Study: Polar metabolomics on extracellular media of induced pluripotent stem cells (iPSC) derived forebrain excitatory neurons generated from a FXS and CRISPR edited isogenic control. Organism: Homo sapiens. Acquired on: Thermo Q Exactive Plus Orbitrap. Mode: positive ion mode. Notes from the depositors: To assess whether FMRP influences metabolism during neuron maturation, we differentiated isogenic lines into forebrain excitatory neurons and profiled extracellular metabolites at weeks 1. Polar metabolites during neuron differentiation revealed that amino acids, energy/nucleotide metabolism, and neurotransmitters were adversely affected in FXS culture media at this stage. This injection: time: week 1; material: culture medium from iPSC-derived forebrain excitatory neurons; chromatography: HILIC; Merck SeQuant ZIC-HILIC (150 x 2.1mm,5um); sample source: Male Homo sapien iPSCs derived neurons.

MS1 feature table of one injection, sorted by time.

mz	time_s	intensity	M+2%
167.093	583	3.6e4	-
406.039	583	3.0e4	-
184.060	583	2.9e4	-
113.035	583	2.9e4	-
455.038	584	2.3e5	-
156.071	584	2.3e5	-
649.069	584	1.4e5	-
351.041	584	1.0e5	-
295.150	584	7.9e4	-
428.021	584	5.7e4	-
155.045	584	5.0e4	-
859.076	584	4.4e4	-
435.041	584	4.3e4	-
865.091	584	4.3e4	-
156.063	584	3.8e4	-
228.123	584	3.6e4	-
71.069	584	3.3e4	-
651.067	584	3.1e4	-
207.018	584	2.7e4	-
275.175	584	2.5e4	-
96.045	586	1.4e5	-
198.025	586	1.0e5	-
643.063	586	5.3e4	-
212.084	586	5.1e4	-
244.097	586	2.2e4	-
190.097	587	2.3e5	-
434.046	587	8.8e4	-
110.068	587	7.8e4	-
122.060	587	7.5e4	-
156.057	587	5.9e4	-
112.040	587	5.1e4	-
466.994	587	4.9e4	-
171.076	587	4.4e4	-
154.050	587	4.3e4	-
232.140	587	3.7e4	-
176.071	587	3.4e4	-
111.044	587	2.8e4	-
218.125	589	9.6e4	-
192.077	589	4.8e4	-
209.128	589	4.1e4	-
237.164	589	3.2e4	-
449.021	590	2.5e5	-
282.082	590	1.6e5	-
156.071	590	1.3e5	-
450.101	590	7.2e4	-
221.003	590	5.9e4	-
264.071	590	5.7e4	-
413.059	590	5.2e4	-
110.075	590	4.8e4	-
201.160	590	4.2e4	-
176.082	590	3.7e4	-
230.102	590	3.0e4	-
118.075	590	2.9e4	-
214.002	592	6.7e4	-
206.093	592	4.3e4	-
168.102	592	4.1e4	-
134.118	592	3.9e4	-
298.059	592	3.7e4	-
397.083	592	3.3e4	-
154.061	592	3.0e4	-
198.124	592	2.2e4	-
127.050	593	9.7e4	-
118.082	593	7.8e4	-
188.082	593	4.6e4	-
156.059	593	4.5e4	-
613.107	593	4.0e4	-
133.097	593	3.7e4	-
116.062	593	3.3e4	-
175.090	593	2.9e4	-
178.086	593	2.4e4	-
152.107	595	3.5e4	-
208.170	595	3.0e4	-
104.037	595	2.6e4	-
252.071	595	2.1e4	-
107.049	596	2.7e4	-
188.130	596	2.5e4	-
225.123	596	2.4e4	-
104.103	597	2.2e5	-
260.983	597	3.1e4	-
239.001	597	3.0e4	-
178.059	599	3.9e5	-
115.095	599	4.2e4	-
244.066	599	3.4e4	-
135.077	599	3.2e4	-
296.005	599	2.7e4	-
235.984	599	2.6e4	-
185.092	599	2.0e4	-
105.104	600	2.6e5	-
89.108	600	7.3e4	-
445.164	600	5.7e4	-
146.165	600	5.3e4	-
269.211	602	4.0e4	-
150.027	602	3.8e4	-
104.096	603	1.9e5	-
82.066	603	4.1e4	-
163.075	603	3.6e4	-
104.073	605	1.1e5	-
96.958	605	9.1e4	-
156.981	605	5.8e4	-
251.989	605	5.3e4	-
205.086	605	4.3e4	-
101.116	605	3.8e4	-
200.041	606	8.6e4	-
221.074	606	3.9e4	-
175.090	606	3.7e4	-
203.184	606	3.1e4	-
143.118	608	4.9e4	-
171.959	608	4.3e4	-
217.129	608	3.8e4	-
207.018	608	3.4e4	-
236.897	608	3.4e4	-
168.946	608	3.3e4	-
218.039	608	3.1e4	-
221.186	609	1.5e5	-
405.199	609	5.8e4	-
112.076	609	5.0e4	-
183.078	609	3.6e4	-
104.112	610	3.1e5	-
104.115	610	1.5e5	-
122.007	610	1.3e5	-
136.950	610	8.8e4	-
548.259	610	4.7e4	-
219.072	610	4.5e4	-
97.160	610	2.7e4	-
291.640	610	2.6e4	-
83.061	612	3.7e5	-
104.116	612	1.6e5	-
104.100	612	1.5e5	-
175.119	612	6.3e4	-
295.150	612	5.0e4	-
359.153	612	4.8e4	-
353.207	612	4.7e4	-
331.147	613	1.5e5	-
156.070	613	5.6e4	-
131.120	613	4.3e4	-
100.025	613	4.0e4	-
353.129	613	3.8e4	-
260.912	613	3.8e4	-
265.139	615	2.5e5	-
291.155	615	1.4e5	-
186.944	615	1.3e5	-
351.151	615	8.6e4	-
205.118	615	6.2e4	-
171.138	615	3.7e4	-
309.165	616	4.5e5	-
181.031	616	7.9e4	-
140.021	616	4.5e4	-
202.922	618	1.1e5	-
175.144	618	4.0e4	-
170.081	618	3.7e4	-
197.008	619	9.2e4	-
130.098	619	8.6e4	-
115.050	619	3.9e4	-
234.918	619	3.8e4	-
268.893	619	3.3e4	-
94.046	619	3.3e4	-
254.175	619	3.1e4	-
81.045	621	3.1e5	-
137.984	621	1.3e5	-
163.098	621	1.2e5	-
129.139	621	5.1e4	-
156.070	621	3.6e4	-
159.100	621	3.2e4	-
220.097	621	2.4e4	-
145.051	622	1.7e5	-
266.109	622	1.7e5	-
142.948	622	1.4e5	-
118.092	622	6.6e4	-
220.920	622	4.1e4	-
203.956	622	4.1e4	-
121.084	622	4.1e4	-
150.091	622	3.8e4	-
449.077	622	3.7e4	-
263.146	622	3.7e4	-
171.145	622	3.4e4	-
427.095	624	1.4e5	-
195.974	624	8.5e4	-
167.013	624	4.6e4	-
169.097	624	3.3e4	-
167.093	624	3.1e4	-
226.936	625	5.3e4	-
108.056	625	3.5e4	-
116.002	625	3.3e4	-
128.144	625	3.3e4	-
279.101	625	3.0e4	-
107.071	625	2.7e4	-
182.081	625	2.6e4	-
85.051	625	2.4e4	-
139.098	626	2.3e5	-
146.044	626	1.2e5	-
120.102	626	1.0e5	-
141.085	626	5.9e4	-
476.200	626	3.8e4	-
104.071	628	4.3e5	-
265.097	628	9.8e4	-
144.927	628	6.5e4	-
220.925	628	4.6e4	-
199.015	628	4.2e4	-
122.067	628	3.3e4	-
197.129	628	3.1e4	-
